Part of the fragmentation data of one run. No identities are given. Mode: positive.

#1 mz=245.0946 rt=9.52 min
(226.959,76) (199.987,100) (185.885,85) (185.086,85) (181.980,72)

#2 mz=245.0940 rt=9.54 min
(245.097,100) (186.048,15) (162.057,19) (124.086,28) (124.072,17)
(107.960,11) (101.948,28)

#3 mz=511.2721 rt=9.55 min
(509.291,6) (491.443,7) (489.794,9) (470.378,9) (469.992,9)
(469.373,16) (468.952,6) (372.965,12) (362.933,5) (341.149,6)
(338.836,9) (328.806,6) (315.801,5) (287.172,7) (226.948,2)
(200.011,9) (175.031,8) (160.949,7) (142.936,100) (138.946,3)

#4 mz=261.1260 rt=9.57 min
(261.130,100) (206.868,1) (205.120,3) (192.114,3) (90.977,6)

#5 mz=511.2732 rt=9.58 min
(489.802,6) (488.080,7) (476.048,5) (470.386,18) (469.372,5)
(465.857,9) (464.850,8) (448.892,6) (446.860,3) (389.253,5)
(383.867,9) (369.177,3) (341.847,11) (326.874,6) (311.167,8)
(275.186,9) (248.102,9) (234.923,7) (230.072,11) (208.889,12)
(177.071,10) (160.947,29) (144.977,4) (143.064,5) (142.937,100)

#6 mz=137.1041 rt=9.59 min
(109.078,100)

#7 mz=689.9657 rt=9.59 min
(689.971,100) (687.504,26) (595.339,28) (576.746,27) (495.078,38)
(442.983,29) (409.259,31) (401.022,27) (398.381,31) (397.372,66)
(371.356,29) (278.919,43) (271.239,27) (233.080,26) (217.076,45)
(208.909,29) (199.138,26) (175.141,29) (161.136,42) (149.128,28)
(148.972,27) (147.112,27) (142.934,31) (140.971,32) (118.091,29)
(117.094,40) (107.967,44) (95.086,31)

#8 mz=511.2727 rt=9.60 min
(511.279,22) (490.806,3) (470.373,4) (469.369,4) (443.138,5)
(440.802,5) (400.054,4) (384.836,2) (342.914,7) (280.876,4)
(269.816,4) (173.147,4) (160.947,17) (158.962,4) (144.940,3)
(142.938,100) (132.982,7) (101.073,8)

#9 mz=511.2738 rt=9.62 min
(492.988,3) (492.818,2) (490.800,3) (489.738,3) (464.075,3)
(443.086,3) (375.783,2) (357.078,4) (331.860,4) (326.257,3)
(254.091,2) (206.889,3) (188.103,5) (184.885,4) (160.947,16)
(144.930,4) (142.936,100)

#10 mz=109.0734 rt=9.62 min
(109.073,100) (108.078,45)

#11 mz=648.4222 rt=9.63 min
(648.427,100) (646.427,13) (646.081,13) (645.947,35) (631.775,19)
(571.414,14) (512.274,11) (475.311,12) (458.163,13) (377.310,12)
(375.084,15) (372.963,14) (340.964,15) (294.932,11) (278.913,11)
(264.846,11) (243.937,17) (232.906,41) (226.901,12) (215.183,11)
(164.921,61) (161.130,11) (147.115,11) (142.939,23) (134.085,17)
(117.956,13) (105.068,12) (104.082,16)

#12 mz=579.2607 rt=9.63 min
(579.262,10) (514.709,10) (511.274,8) (508.873,8) (437.304,8)
(399.383,11) (398.392,13) (397.381,52) (397.134,8) (310.926,8)
(280.007,8) (242.926,8) (224.042,10) (216.185,13) (215.174,13)
(212.931,9) (210.926,15) (202.171,12) (184.977,8) (166.915,8)
(164.917,100) (162.141,8) (158.975,14) (149.130,21) (142.934,18)
(135.118,8) (135.108,8) (133.088,14)

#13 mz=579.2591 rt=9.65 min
(579.268,10) (554.902,5) (546.515,5) (537.298,4) (529.299,4)
(512.280,5) (511.284,5) (412.852,8) (409.010,4) (403.138,7)
(398.399,14) (397.381,23) (349.175,6) (345.765,10) (274.881,5)
(272.966,10) (267.840,7) (243.205,7) (229.116,5) (216.918,7)
(210.922,34) (203.120,5) (164.917,100) (162.134,6) (149.135,4)
(122.101,6) (93.067,7)

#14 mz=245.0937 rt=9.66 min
(197.986,64) (186.101,56) (185.098,60) (91.962,100)

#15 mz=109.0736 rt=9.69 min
(109.321,4) (109.076,100) (108.525,11) (108.081,8)

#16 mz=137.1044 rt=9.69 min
(137.105,100) (80.951,65)

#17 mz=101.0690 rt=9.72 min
(101.391,3) (101.258,11) (101.071,100)

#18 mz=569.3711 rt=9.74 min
(567.561,14) (566.569,45) (552.973,23) (457.257,36) (432.946,23)
(397.381,32) (360.983,7) (334.834,25) (329.882,30) (299.269,28)
(284.913,53) (202.895,69) (196.139,31) (166.055,22) (164.919,100)

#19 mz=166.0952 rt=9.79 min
(151.018,25) (148.089,90) (126.066,38) (125.067,30) (124.086,100)
(123.058,24)

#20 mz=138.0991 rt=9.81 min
(138.098,100) (138.075,26) (137.108,88) (137.066,5)

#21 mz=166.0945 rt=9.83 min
(166.093,100) (125.070,85) (124.085,57) (118.063,23)

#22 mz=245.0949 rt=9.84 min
(245.098,100) (210.190,18) (203.085,10) (177.982,17) (176.975,10)
(124.086,29) (107.968,18)

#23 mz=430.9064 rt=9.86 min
(429.314,10) (429.249,13) (429.223,14) (414.975,10) (362.923,8)
(321.049,8) (266.983,12) (227.960,12) (226.955,100) (184.903,16)
(158.966,19) (90.975,12)

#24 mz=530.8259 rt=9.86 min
(529.300,25) (529.016,27) (478.816,35) (464.922,14) (403.980,14)
(395.843,13) (377.010,24) (360.847,21) (350.042,32) (304.980,19)
(295.941,20) (294.928,30) (282.825,25) (281.872,12) (257.108,41)
(227.967,10) (227.942,24) (226.955,100) (223.035,28) (218.922,28)
(206.892,12) (190.900,26) (158.964,42) (144.935,15) (142.938,22)
(132.988,20) (111.037,34) (90.977,47)

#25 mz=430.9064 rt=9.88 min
(429.288,10) (429.242,27) (387.997,11) (362.917,6) (313.948,3)
(292.908,9) (239.101,9) (226.949,100) (207.147,4) (205.942,3)
(159.971,18) (158.960,25) (133.090,18) (106.883,4) (90.973,6)

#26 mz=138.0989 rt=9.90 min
(138.103,100) (80.948,29)

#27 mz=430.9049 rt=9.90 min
(429.350,8) (429.243,14) (405.960,10) (402.749,11) (302.826,10)
(300.877,10) (296.859,9) (294.935,38) (294.905,7) (264.078,12)
(231.235,2) (226.953,100) (216.923,7) (216.103,13) (182.864,4)
(158.960,12)

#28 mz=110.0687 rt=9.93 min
(110.071,100) (100.325,6) (97.951,8)

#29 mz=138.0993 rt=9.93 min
(138.102,100) (123.085,5) (98.071,9)

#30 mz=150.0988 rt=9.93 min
(150.101,100) (110.086,16) (92.046,10) (80.946,12)

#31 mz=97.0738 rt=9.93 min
(97.530,5) (97.076,100)

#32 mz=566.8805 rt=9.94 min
(565.033,5) (548.262,5) (546.785,5) (498.961,6) (498.897,11)
(458.971,5) (456.892,9) (432.916,7) (431.903,4) (430.904,16)
(430.846,6) (408.940,6) (363.434,5) (362.923,29) (295.943,7)
(294.941,28) (283.276,4) (281.299,3) (244.968,7) (244.892,5)
(231.095,7) (230.923,4) (228.959,8) (226.949,100) (216.925,7)
(161.057,8) (158.963,7) (90.976,6)

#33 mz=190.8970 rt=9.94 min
(173.103,74) (150.957,56) (149.930,70) (149.085,100) (137.090,86)
(136.105,96) (133.075,57)

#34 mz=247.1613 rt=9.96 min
(247.164,32) (231.117,4) (230.137,9) (228.967,4) (224.947,11)
(206.141,5) (171.068,5) (148.085,9) (125.084,5) (124.086,100)

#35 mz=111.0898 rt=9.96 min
(111.089,62) (109.017,45) (106.014,30) (100.032,20) (100.012,100)
(99.012,13) (98.960,11) (98.006,11) (97.955,21) (97.009,68)
(92.948,10) (91.025,14) (91.004,14) (89.000,47) (88.023,32)
(88.005,29) (87.003,16)

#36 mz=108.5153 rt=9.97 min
(101.008,20) (100.022,22) (100.009,20) (98.960,16) (98.014,100)
(97.008,32) (96.009,24) (92.951,21) (92.002,27) (90.947,22)
(89.961,39) (88.004,20) (87.005,26)

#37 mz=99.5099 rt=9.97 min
(98.007,18) (97.028,100) (97.008,59) (91.027,21) (91.002,7)
(90.006,8) (88.022,50) (87.003,8) (79.998,8) (79.018,27)
(79.000,14) (75.923,9) (74.935,12)

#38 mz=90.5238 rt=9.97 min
(88.520,10) (88.391,5) (88.022,100) (81.523,9) (79.108,3)
(79.016,42)

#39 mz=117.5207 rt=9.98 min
(106.522,100) (99.508,90) (98.510,84) (82.013,94)

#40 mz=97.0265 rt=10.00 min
(87.005,100)

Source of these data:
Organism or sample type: Homo sapiens
Mass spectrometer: maXis
Method: C18 reverse phase, ESI positive, maXis
Material: facial skin swab
Clinical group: healthy
Extract: ethanol-water 1:1
Data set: Shiseido skin samples
Accession: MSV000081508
